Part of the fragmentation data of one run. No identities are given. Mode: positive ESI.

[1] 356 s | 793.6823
109.1017 : 13%; 154.1228 : 100%; 248.1647 : 59%; 418.3678 : 20%

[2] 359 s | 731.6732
168.1385 : 61%; 184.0730 : 13%; 186.1491 : 100%; 432.3828 : 12%

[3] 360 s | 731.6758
81.0706 : 4%; 168.1384 : 67%; 184.0737 : 15%; 186.1490 : 100%; 432.3828 : 12%

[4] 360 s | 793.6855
109.1016 : 12%; 154.1228 : 100%; 248.1647 : 60%; 418.3677 : 20%

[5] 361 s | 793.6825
109.1017 : 11%; 137.0962 : 4%; 154.1228 : 100%; 248.1646 : 68%; 418.3683 : 19%

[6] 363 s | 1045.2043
91.0579 : 100%; 149.0451 : 38%; 150.0459 : 6%; 167.0556 : 82%; 168.0565 : 15%; 221.0849 : 10%; 225.0436 : 13%; 239.0950 : 23%; 240.0990 : 6%; 285.0094 : 12%;
299.0607 : 28%; 300.0636 : 11%; 344.9771 : 20%; 345.9772 : 8%; 355.0716 : 12%; 356.0724 : 6%; 359.0298 : 24%; 360.0294 : 9%; 415.0382 : 19%; 416.0408 : 7%;
418.9958 : 33%; 419.9974 : 20%; 475.0026 : 20%; 476.0048 : 12%; 489.0572 : 8%; 490.0547 : 6%; 563.0756 : 6%; 564.0775 : 13%

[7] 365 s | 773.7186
184.0737 : 6%; 210.1852 : 100%; 211.1887 : 11%; 228.1959 : 71%; 474.4296 : 9%

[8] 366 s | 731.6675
154.1227 : 8%; 168.1384 : 56%; 186.1490 : 100%; 432.3818 : 12%

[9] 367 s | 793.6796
109.1018 : 11%; 154.1227 : 100%; 248.1646 : 60%; 418.3675 : 14%

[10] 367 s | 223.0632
89.0597 : 29%; 160.2026 : 26%; 209.0116 : 30%; 223.0648 : 100%

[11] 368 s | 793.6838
109.1015 : 11%; 154.1227 : 100%; 248.1646 : 53%; 418.3683 : 14%

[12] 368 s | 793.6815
109.1014 : 11%; 154.1228 : 100%; 248.1646 : 60%; 418.3682 : 17%

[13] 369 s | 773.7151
95.0862 : 5%; 184.0733 : 4%; 210.1853 : 100%; 211.1887 : 10%; 227.2122 : 8%; 228.1958 : 69%; 474.4298 : 10%; 492.4456 : 5%

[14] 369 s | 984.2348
91.0579 : 100%; 149.0450 : 48%; 167.0556 : 68%; 221.0839 : 13%; 223.0641 : 16%; 225.0424 : 21%; 239.0952 : 28%; 268.9786 : 9%; 281.0511 : 11%; 283.0317 : 7%;
285.0097 : 35%; 299.0618 : 68%; 303.0213 : 7%; 342.9990 : 5%; 344.9774 : 24%; 355.0701 : 52%; 359.0285 : 47%; 371.1007 : 7%; 373.0799 : 6%; 400.9852 : 10%;
415.0367 : 16%; 418.9951 : 57%; 429.0887 : 11%; 460.9521 : 12%; 475.0034 : 22%; 489.0536 : 12%; 493.0132 : 5%; 563.0763 : 9%

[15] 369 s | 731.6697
154.1227 : 12%; 168.1383 : 47%; 186.1489 : 100%; 432.3839 : 7%; 450.3940 : 4%

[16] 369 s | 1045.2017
91.0580 : 100%; 91.9476 : 7%; 149.0449 : 48%; 150.0453 : 7%; 167.0555 : 78%; 168.0564 : 10%; 221.0841 : 9%; 225.0429 : 8%; 239.0954 : 19%; 299.0624 : 28%;
300.0630 : 9%; 344.9757 : 22%; 345.9754 : 11%; 355.0702 : 9%; 356.0698 : 6%; 359.0278 : 11%; 360.0292 : 9%; 415.0366 : 16%; 416.0340 : 7%; 418.9967 : 29%;
419.9953 : 18%; 475.0023 : 24%; 476.0034 : 15%; 489.0541 : 6%; 530.8500 : 6%; 534.9736 : 7%; 563.0745 : 7%; 564.0756 : 6%

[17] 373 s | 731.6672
154.1227 : 17%; 168.1383 : 45%; 186.1490 : 100%; 418.3672 : 4%; 432.3818 : 8%; 450.3969 : 7%

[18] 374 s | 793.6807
109.1016 : 11%; 154.1227 : 100%; 248.1646 : 61%; 418.3675 : 19%

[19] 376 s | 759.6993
81.0704 : 5%; 95.0860 : 5%; 196.1697 : 98%; 214.1801 : 100%; 460.4148 : 17%; 478.4289 : 7%

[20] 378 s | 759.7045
196.1696 : 93%; 197.1725 : 4%; 214.1801 : 100%; 460.4157 : 13%; 478.4276 : 7%

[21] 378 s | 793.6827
109.1016 : 12%; 137.0963 : 4%; 154.1227 : 100%; 248.1645 : 65%; 418.3676 : 22%

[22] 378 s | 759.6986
95.0861 : 4%; 196.1697 : 79%; 214.1802 : 100%; 460.4132 : 16%; 478.4300 : 4%

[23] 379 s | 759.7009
95.0860 : 4%; 196.1696 : 95%; 197.1727 : 5%; 214.1803 : 100%; 214.2009 : 5%; 460.4150 : 12%; 478.4308 : 5%

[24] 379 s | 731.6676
154.1225 : 17%; 168.1383 : 35%; 186.1489 : 100%; 432.3832 : 6%; 450.3951 : 6%

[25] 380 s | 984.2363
91.0579 : 100%; 149.0450 : 48%; 167.0555 : 81%; 221.0844 : 14%; 223.0638 : 20%; 225.0426 : 24%; 227.0216 : 6%; 239.0951 : 27%; 268.9791 : 13%; 281.0511 : 12%;
283.0299 : 7%; 285.0096 : 36%; 299.0618 : 66%; 341.0184 : 6%; 342.9956 : 7%; 344.9758 : 21%; 355.0703 : 61%; 359.0286 : 53%; 371.1019 : 11%; 400.9836 : 7%;
415.0373 : 23%; 418.9957 : 49%; 429.0875 : 21%; 460.9510 : 14%; 475.0024 : 22%; 489.0561 : 17%; 493.0135 : 5%; 563.0738 : 10%

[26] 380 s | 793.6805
109.1014 : 11%; 154.1226 : 100%; 248.1644 : 69%; 418.3683 : 15%

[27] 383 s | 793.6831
109.1015 : 13%; 154.1227 : 100%; 248.1647 : 64%; 418.3689 : 18%

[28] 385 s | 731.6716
154.1226 : 12%; 168.1383 : 38%; 186.1490 : 100%; 186.1853 : 4%; 432.3818 : 9%; 450.3928 : 5%

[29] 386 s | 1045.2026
91.0579 : 100%; 149.0448 : 52%; 150.0446 : 7%; 167.0553 : 75%; 168.0555 : 12%; 221.0839 : 11%; 225.0429 : 12%; 239.0943 : 31%; 240.0947 : 7%; 285.0109 : 15%;
299.0616 : 28%; 300.0616 : 15%; 344.9777 : 20%; 345.9782 : 10%; 355.0703 : 21%; 359.0280 : 14%; 360.0287 : 6%; 415.0376 : 16%; 416.0375 : 10%; 418.9951 : 38%;
419.9963 : 23%; 475.0041 : 15%; 476.0023 : 11%; 490.0508 : 8%; 493.0139 : 7%; 494.0113 : 6%; 563.0723 : 10%; 595.9359 : 6%

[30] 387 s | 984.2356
75.0267 : 7%; 91.0579 : 100%; 149.0449 : 51%; 167.0554 : 86%; 221.0840 : 16%; 223.0643 : 18%; 225.0429 : 23%; 239.0951 : 33%; 268.9798 : 12%; 281.0517 : 10%;
283.0288 : 8%; 285.0095 : 35%; 299.0617 : 72%; 341.0184 : 9%; 344.9771 : 22%; 355.0700 : 60%; 359.0286 : 59%; 371.1024 : 7%; 373.0805 : 7%; 400.9847 : 14%;
415.0350 : 21%; 418.9959 : 60%; 429.0886 : 19%; 460.9534 : 20%; 475.0033 : 24%; 489.0553 : 16%; 549.0236 : 12%; 563.0722 : 14%

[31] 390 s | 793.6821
109.1012 : 10%; 137.0962 : 5%; 154.1227 : 100%; 248.1646 : 74%; 418.3688 : 25%

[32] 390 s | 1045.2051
91.0580 : 100%; 149.0452 : 37%; 150.0452 : 7%; 167.0556 : 79%; 168.0572 : 14%; 225.0433 : 13%; 239.0950 : 20%; 285.0094 : 9%; 299.0612 : 25%; 300.0602 : 10%;
344.9773 : 14%; 345.9779 : 10%; 355.0708 : 16%; 356.0701 : 12%; 359.0290 : 17%; 360.0298 : 7%; 415.0378 : 14%; 416.0373 : 9%; 418.9959 : 41%; 419.9961 : 25%;
460.9508 : 6%; 475.0034 : 21%; 476.0053 : 14%; 489.0580 : 9%; 490.0547 : 7%; 549.0230 : 7%; 564.0740 : 12%; 991.9645 : 6%

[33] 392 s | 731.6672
133.1010 : 5%; 154.1227 : 10%; 168.1384 : 49%; 186.1489 : 100%; 186.1852 : 4%; 432.3823 : 11%; 450.3946 : 5%

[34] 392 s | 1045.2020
91.0579 : 100%; 149.0451 : 46%; 167.0555 : 72%; 168.0562 : 9%; 221.0854 : 8%; 223.0653 : 7%; 225.0428 : 12%; 226.0450 : 6%; 239.0943 : 20%; 240.0957 : 11%;
285.0103 : 14%; 299.0625 : 30%; 300.0637 : 11%; 344.9766 : 21%; 345.9756 : 7%; 355.0703 : 13%; 356.0697 : 10%; 359.0288 : 15%; 360.0280 : 9%; 400.9885 : 7%;
415.0363 : 15%; 416.0370 : 11%; 418.9957 : 40%; 419.9956 : 25%; 460.9515 : 8%; 475.0043 : 14%; 476.0035 : 17%; 564.0728 : 12%

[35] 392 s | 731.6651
133.1014 : 6%; 154.1226 : 16%; 168.1384 : 64%; 186.1490 : 100%; 186.1852 : 5%; 432.3849 : 10%

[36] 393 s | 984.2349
91.0579 : 100%; 149.0451 : 48%; 167.0555 : 69%; 221.0848 : 12%; 223.0638 : 21%; 225.0434 : 32%; 225.9672 : 6%; 239.0955 : 25%; 281.0489 : 13%; 283.0275 : 8%;
285.0092 : 39%; 299.0620 : 57%; 303.0216 : 7%; 311.7601 : 6%; 341.0190 : 8%; 342.9974 : 7%; 344.9767 : 16%; 355.0695 : 53%; 359.0285 : 47%; 376.9528 : 6%;
400.9854 : 15%; 415.0378 : 28%; 418.9945 : 66%; 429.0904 : 9%; 460.9500 : 17%; 475.0042 : 22%; 489.0565 : 21%; 563.0746 : 7%

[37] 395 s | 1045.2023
91.0579 : 100%; 93.0370 : 7%; 149.0450 : 31%; 167.0553 : 77%; 221.0852 : 9%; 223.0635 : 8%; 225.0435 : 10%; 239.0944 : 24%; 285.0095 : 9%; 299.0610 : 26%;
300.0632 : 8%; 344.9767 : 17%; 345.9763 : 13%; 355.0706 : 12%; 356.0704 : 6%; 359.0277 : 13%; 360.0296 : 7%; 400.9875 : 7%; 415.0381 : 18%; 416.0382 : 12%;
418.9948 : 43%; 419.9956 : 25%; 461.9510 : 8%; 475.0038 : 16%; 476.0025 : 12%; 490.0532 : 8%; 493.0162 : 6%; 494.0121 : 7%

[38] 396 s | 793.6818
109.1015 : 12%; 137.0963 : 4%; 154.1227 : 100%; 248.1645 : 56%; 418.3686 : 16%

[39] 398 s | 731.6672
154.1229 : 13%; 168.1384 : 45%; 186.1489 : 100%; 186.1848 : 4%; 432.3835 : 12%; 450.3928 : 4%

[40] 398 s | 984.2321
91.0580 : 100%; 91.9539 : 10%; 149.0451 : 52%; 167.0555 : 77%; 221.0845 : 11%; 223.0633 : 20%; 225.0425 : 30%; 227.0228 : 7%; 239.0951 : 29%; 268.9782 : 9%;
281.0516 : 16%; 285.0104 : 37%; 299.0615 : 72%; 324.9874 : 8%; 344.9751 : 26%; 355.0704 : 60%; 359.0284 : 57%; 371.1010 : 12%; 373.0841 : 7%; 400.9864 : 10%;
415.0394 : 26%; 418.9952 : 56%; 429.0898 : 16%; 460.9495 : 12%; 475.0009 : 16%; 489.0555 : 18%; 549.0266 : 9%; 563.0776 : 11%

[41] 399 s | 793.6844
109.1015 : 10%; 137.0961 : 4%; 154.1227 : 100%; 248.1646 : 72%; 418.3689 : 27%

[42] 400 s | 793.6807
109.1013 : 15%; 154.1227 : 100%; 248.1648 : 56%; 418.3659 : 14%

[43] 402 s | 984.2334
91.0580 : 100%; 149.0449 : 43%; 167.0555 : 71%; 221.0845 : 19%; 223.0637 : 13%; 225.0437 : 25%; 227.0227 : 8%; 239.0951 : 39%; 281.0512 : 10%; 285.0091 : 29%;
299.0622 : 66%; 303.0204 : 8%; 344.9773 : 25%; 355.0703 : 77%; 359.0283 : 54%; 371.1028 : 26%; 400.9871 : 9%; 415.0366 : 25%; 418.9959 : 60%; 429.0887 : 22%;
445.0829 : 8%; 460.9544 : 14%; 475.0036 : 34%; 489.0531 : 30%; 549.0213 : 11%; 563.0714 : 24%; 637.0998 : 8%; 682.5503 : 7%

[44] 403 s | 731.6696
133.1014 : 4%; 154.1228 : 10%; 168.1381 : 47%; 186.1491 : 100%; 432.3828 : 6%

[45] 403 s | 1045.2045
75.0267 : 5%; 91.0580 : 100%; 149.0452 : 35%; 167.0555 : 65%; 223.0643 : 5%; 225.0435 : 12%; 226.0447 : 5%; 239.0949 : 19%; 285.0090 : 7%; 299.0627 : 23%;
300.0627 : 9%; 344.9771 : 16%; 355.0715 : 13%; 356.0710 : 5%; 359.0296 : 18%; 360.0302 : 9%; 400.9845 : 5%; 415.0352 : 15%; 416.0398 : 8%; 418.9958 : 35%;
419.9958 : 19%; 460.9510 : 5%; 475.0051 : 16%; 476.0036 : 12%; 489.0536 : 7%; 490.0514 : 6%; 563.0734 : 6%; 564.0759 : 8%

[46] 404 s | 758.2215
91.0579 : 37%; 149.0449 : 25%; 167.0555 : 38%; 196.1699 : 12%; 221.0845 : 9%; 225.0434 : 21%; 227.0231 : 4%; 239.0949 : 24%; 281.0518 : 16%; 283.0297 : 7%;
285.0102 : 10%; 299.0616 : 100%; 342.9961 : 4%; 344.9760 : 22%; 355.0704 : 12%; 359.0287 : 36%; 415.0362 : 13%; 429.0866 : 11%; 503.1063 : 4%

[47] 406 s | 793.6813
95.0866 : 4%; 109.1016 : 10%; 154.1227 : 100%; 248.1646 : 59%; 418.3676 : 18%

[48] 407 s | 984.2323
91.0579 : 100%; 91.9544 : 6%; 149.0448 : 49%; 167.0556 : 70%; 221.0851 : 15%; 223.0643 : 10%; 225.0433 : 23%; 239.0951 : 33%; 268.9779 : 6%; 281.0504 : 11%;
285.0093 : 36%; 299.0623 : 54%; 341.0179 : 5%; 342.9979 : 5%; 344.9774 : 22%; 355.0703 : 47%; 359.0289 : 46%; 371.1007 : 9%; 400.9832 : 7%; 415.0389 : 16%;
418.9950 : 55%; 429.0896 : 16%; 460.9517 : 11%; 475.0038 : 18%; 478.9608 : 8%; 489.0558 : 15%; 530.6862 : 5%; 563.0742 : 11%

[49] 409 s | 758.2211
91.0579 : 24%; 149.0450 : 19%; 167.0555 : 34%; 196.1699 : 6%; 221.0847 : 7%; 225.0428 : 19%; 239.0949 : 19%; 281.0510 : 15%; 283.0305 : 7%; 285.0092 : 9%;
299.0618 : 100%; 342.9973 : 5%; 344.9753 : 16%; 355.0687 : 11%; 359.0281 : 35%; 415.0376 : 9%; 429.0885 : 10%

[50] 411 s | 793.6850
109.1015 : 11%; 154.1227 : 100%; 248.1647 : 55%; 418.3680 : 16%; 793.6791 : 6%

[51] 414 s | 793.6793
109.1018 : 16%; 154.1227 : 100%; 248.1646 : 64%; 418.3692 : 17%; 793.6803 : 6%

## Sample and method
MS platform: Q Exactive
Run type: blank
Project: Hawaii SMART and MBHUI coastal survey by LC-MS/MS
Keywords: DOM, Hawaii, Non-targeted LC-MS/MS
Repository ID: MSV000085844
